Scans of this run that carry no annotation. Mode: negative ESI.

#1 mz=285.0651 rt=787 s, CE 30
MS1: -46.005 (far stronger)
223.0280[999] 141.0491[94] 104.9068[92] 91.0205[86] 142.8706[85]

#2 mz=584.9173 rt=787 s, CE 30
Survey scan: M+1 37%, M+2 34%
93.0164[999] 321.0854[859] 98.8858[831] 71.9233[773]

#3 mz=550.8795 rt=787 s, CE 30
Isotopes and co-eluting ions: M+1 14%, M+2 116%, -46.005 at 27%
235.7835[999] 485.1434[942] 146.9473[919] 459.5035[868] 204.2120[848] 92.0142[791]

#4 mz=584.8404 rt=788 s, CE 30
485.5693[999] 561.5922[949] 111.0759[809] 58.0033[765] 159.0259[749] 76.9500[719]

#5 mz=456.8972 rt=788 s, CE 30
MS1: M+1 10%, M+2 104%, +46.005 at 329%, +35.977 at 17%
93.0166[999] 112.9950[834] 76.0467[805] 209.8096[804] 97.0588[751] 196.8020[720]

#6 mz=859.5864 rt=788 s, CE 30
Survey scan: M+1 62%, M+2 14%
210.8752[999] 115.9197[926] 158.9747[902] 100.9325[842] 210.8880[508] 81.0157[155]
707.2659[153] 449.2749[150] 775.3740[148] 661.5430[145] 74.0619[145] 418.1823[144]
586.8480[140] 102.8983[138] 235.0907[136] 199.8635[135] 200.1870[128] 184.8989[124]
70.9856[119] 93.1099[111]

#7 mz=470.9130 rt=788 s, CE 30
93.0166[999] 91.0210[841] 162.1976[692] 456.8410[675] 320.7910[643] 328.7114[629]
144.9159[571]

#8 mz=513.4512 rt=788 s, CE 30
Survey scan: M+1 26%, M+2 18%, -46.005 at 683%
513.4487[999] 93.0165[647] 91.0210[370] 467.2061[346] 321.0808[334] 63.9613[320]
488.8016[314] 68.8903[310] 66.0645[282] 262.0419[266]

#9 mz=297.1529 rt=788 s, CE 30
297.1529[999] 281.0161[107] 149.0088[68] 264.9845[65] 268.1389[16] 194.0134[16]
205.8766[16] 162.8863[15] 130.9090[15] 128.0474[15]

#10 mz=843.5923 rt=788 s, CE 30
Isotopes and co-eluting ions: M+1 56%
211.2357[999] 115.9197[878] 158.9748[625] 211.2484[615] 100.9325[404] 603.9866[194]
543.0418[190] 325.0213[182] 98.1073[175] 731.0878[162] 403.3601[161] 219.0855[160]
210.1976[158] 439.8794[157] 293.1454[146] 114.0094[137]

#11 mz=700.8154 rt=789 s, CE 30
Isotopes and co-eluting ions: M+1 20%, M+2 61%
100.9326[999] 271.9220[968] 81.0958[764] 236.1383[712] 89.8973[653] 157.9046[641]

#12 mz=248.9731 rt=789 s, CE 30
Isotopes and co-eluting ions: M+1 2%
248.9731[999] 212.1321[9] 112.9846[7]

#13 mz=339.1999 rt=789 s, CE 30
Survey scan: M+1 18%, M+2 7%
339.2001[999] 116.9209[35] 249.1827[31] 53.9712[31] 247.7968[29]

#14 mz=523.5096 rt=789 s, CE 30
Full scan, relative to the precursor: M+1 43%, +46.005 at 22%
523.5088[999] 59.0128[820] 479.4837[279] 493.5001[232] 472.6657[172] 381.3747[159]
323.2244[153] 415.8867[147] 173.1784[146] 149.9841[146] 185.7926[137] 107.0490[133]

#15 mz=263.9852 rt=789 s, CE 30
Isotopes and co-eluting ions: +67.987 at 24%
128.0091[999] 214.2354[496] 214.2229[296] 61.9872[170] 117.0641[136] 207.1595[125]
195.8434[109]

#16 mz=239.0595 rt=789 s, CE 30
223.0280[999] 91.0210[48]

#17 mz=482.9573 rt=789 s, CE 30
210.7801[999] 59.0127[192] 210.7686[138] 73.0539[76] 281.1943[76] 195.9599[75]
118.0186[73] 259.0395[73]

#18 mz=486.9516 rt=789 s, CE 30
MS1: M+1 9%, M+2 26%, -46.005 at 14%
211.8847[999] 211.8976[351] 413.2053[185] 289.1080[166] 333.3043[149] 284.1512[139]
55.0212[132] 264.0002[132] 256.7940[131] 72.0712[123]

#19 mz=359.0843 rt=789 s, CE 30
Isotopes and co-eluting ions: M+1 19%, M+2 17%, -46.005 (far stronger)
91.0211[999] 211.8789[372] 318.6638[324] 269.9853[295] 270.8217[285] 66.0803[274]
173.9120[268] 240.2990[259]

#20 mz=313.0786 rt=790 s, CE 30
91.0210[999] 74.9897[58] 297.0471[43] 93.0003[35]

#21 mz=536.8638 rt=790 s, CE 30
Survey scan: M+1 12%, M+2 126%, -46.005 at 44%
210.2410[999] 210.2293[137] 271.2830[73] 57.9016[69] 59.0127[67] 335.9143[65]
248.1807[63] 526.1374[61] 112.9844[56] 202.1921[55]

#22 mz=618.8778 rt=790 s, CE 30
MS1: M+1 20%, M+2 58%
115.9194[999] 381.2979[617] 424.3584[559] 333.1962[519] 76.1071[511] 132.8701[496]
69.0266[486] 349.0575[460] 302.7620[454]

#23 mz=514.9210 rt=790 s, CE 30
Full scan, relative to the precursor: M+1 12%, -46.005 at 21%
210.2524[999] 210.2400[493] 510.5096[123] 159.2000[95] 464.1015[88] 54.0177[87]
86.9341[85] 435.2100[84] 221.1171[84] 65.9276[82] 395.9659[80] 57.9830[79]
447.7374[79] 76.0655[78]

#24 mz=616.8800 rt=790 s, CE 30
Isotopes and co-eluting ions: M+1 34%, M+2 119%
210.2326[999] 210.2598[551] 122.0968[514] 210.2016[499] 140.1816[481] 63.0304[422]

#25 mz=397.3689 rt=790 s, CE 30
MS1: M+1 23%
210.8021[999] 59.0127[921] 397.3687[756] 210.7936[153] 210.8152[126] 175.0170[92]
61.9465[88] 307.1389[85] 146.9216[83] 67.9173[79] 61.8925[78] 95.9115[78]
53.0652[75]

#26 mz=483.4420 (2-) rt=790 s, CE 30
483.4409[999] 210.4726[574] 302.5997[223] 210.4538[132] 467.3923[95] 299.9840[63]
640.2352[57] 83.4238[56] 308.9276[52] 692.5313[51] 539.1808[51] 530.4893[51]
131.7791[51] 445.9836[51] 720.3509[50] 279.9496[50] 174.4304[50] 93.0002[50]
317.1429[49] 115.4292[46] 178.6929[45] 96.9524[44] 98.6634[43] 115.2766[42]
404.9649[42]

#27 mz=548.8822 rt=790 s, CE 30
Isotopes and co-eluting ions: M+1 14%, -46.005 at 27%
162.1747[999] 202.1757[928] 132.0487[926] 530.8857[914] 197.9344[830] 287.1359[780]

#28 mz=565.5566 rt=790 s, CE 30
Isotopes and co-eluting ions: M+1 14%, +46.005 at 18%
565.5574[999] 59.0127[958] 91.0210[677] 61.9874[583] 148.9973[527] 505.3674[516]
388.3838[508] 189.9392[476] 86.0218[453] 107.9398[434]

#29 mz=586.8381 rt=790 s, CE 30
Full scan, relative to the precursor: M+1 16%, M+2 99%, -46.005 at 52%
64.0920[999] 302.9417[894] 124.0024[874] 115.9352[763] 58.9887[704]

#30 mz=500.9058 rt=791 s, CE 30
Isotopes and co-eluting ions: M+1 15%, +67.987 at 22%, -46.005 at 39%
210.2176[999] 210.2044[625] 180.0696[107] 312.3133[103] 203.9245[101] 242.7570[95]
93.0162[91] 251.2458[90] 55.9353[84] 57.9346[83]

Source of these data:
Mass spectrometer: Thermo Q Exactive HF-X Orbitrap
Study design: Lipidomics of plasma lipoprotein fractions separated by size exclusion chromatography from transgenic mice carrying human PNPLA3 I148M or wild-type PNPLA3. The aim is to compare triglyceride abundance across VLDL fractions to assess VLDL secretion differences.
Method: reversed phase C30, polarity switching
Run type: pooled QC
Run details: material: Blood (plasma); sec fraction: QC Pool; sample source: Plasma VLDL Fraction
Dataset: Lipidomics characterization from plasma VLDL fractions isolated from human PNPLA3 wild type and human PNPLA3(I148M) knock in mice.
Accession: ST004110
